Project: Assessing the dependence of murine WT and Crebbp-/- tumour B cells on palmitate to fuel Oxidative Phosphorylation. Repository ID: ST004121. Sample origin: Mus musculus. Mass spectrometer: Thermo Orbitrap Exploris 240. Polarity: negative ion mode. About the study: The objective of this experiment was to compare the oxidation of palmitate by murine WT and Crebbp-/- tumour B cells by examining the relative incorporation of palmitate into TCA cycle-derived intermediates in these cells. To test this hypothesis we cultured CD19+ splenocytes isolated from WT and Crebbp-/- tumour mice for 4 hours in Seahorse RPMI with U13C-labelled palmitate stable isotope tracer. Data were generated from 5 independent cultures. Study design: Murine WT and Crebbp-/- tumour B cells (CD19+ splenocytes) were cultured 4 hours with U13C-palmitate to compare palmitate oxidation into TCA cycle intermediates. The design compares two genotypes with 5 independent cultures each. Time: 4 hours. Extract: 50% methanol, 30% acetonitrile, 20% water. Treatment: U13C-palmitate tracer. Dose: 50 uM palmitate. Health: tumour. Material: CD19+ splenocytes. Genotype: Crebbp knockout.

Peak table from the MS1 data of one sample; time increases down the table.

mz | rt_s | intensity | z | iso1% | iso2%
167.837 | 402 | 2.9e5 | - | - | -
173.009 | 402 | 1.9e5 | - | - | -
172.830 | 402 | 1.1e5 | - | - | -
173.829 | 402 | 5.6e4 | - | - | -
167.052 | 402 | 3.6e4 | - | - | -
169.834 | 403 | 2.6e5 | - | - | -
170.833 | 403 | 2.0e5 | - | - | -
140.072 | 403 | 1.4e5 | - | - | -
168.836 | 403 | 1.4e5 | - | - | -
165.058 | 403 | 1.0e5 | - | - | -
150.112 | 403 | 3.6e4 | - | - | -
224.013 | 404 | 3.4e5 | - | - | -
171.832 | 404 | 1.1e5 | - | - | -
316.880 | 404 | 3.6e4 | - | - | -
112.015 | 404 | 3.6e4 | - | - | -
435.101 | 405 | 6.6e4 | - | - | -
368.124 | 405 | 3.8e4 | - | - | -
257.819 | 405 | 3.7e4 | - | - | -
245.043 | 406 | 5.4e5 | - | - | -
74.025 | 406 | 1.6e5 | - | - | -
264.005 | 406 | 5.5e4 | - | - | -
174.829 | 406 | 5.0e4 | - | - | -
239.093 | 406 | 3.6e4 | - | - | -
239.030 | 407 | 8.4e4 | - | - | -
172.958 | 407 | 6.7e5 | - | - | -
218.052 | 407 | 2.4e5 | 1 | 25 | 41
450.118 | 407 | 3.7e4 | - | - | -
362.026 | 408 | 8.2e4 | - | - | -
603.248 | 408 | 7.2e4 | - | - | -
371.137 | 409 | 6.7e5 | 1 | 12 | -
392.160 | 409 | 3.8e5 | 1 | 13 | -
285.045 | 409 | 3.1e5 | 1 | 7 | -
370.140 | 409 | 1.8e5 | 1 | 15 | 46
284.049 | 409 | 1.0e5 | - | - | -
244.067 | 409 | 7.8e4 | - | - | -
243.046 | 409 | 7.4e4 | - | - | -
392.097 | 409 | 5.1e4 | - | - | -
419.203 | 409 | 4.9e4 | - | - | -
207.068 | 409 | 4.1e4 | - | - | -
241.039 | 409 | 3.9e4 | - | - | -
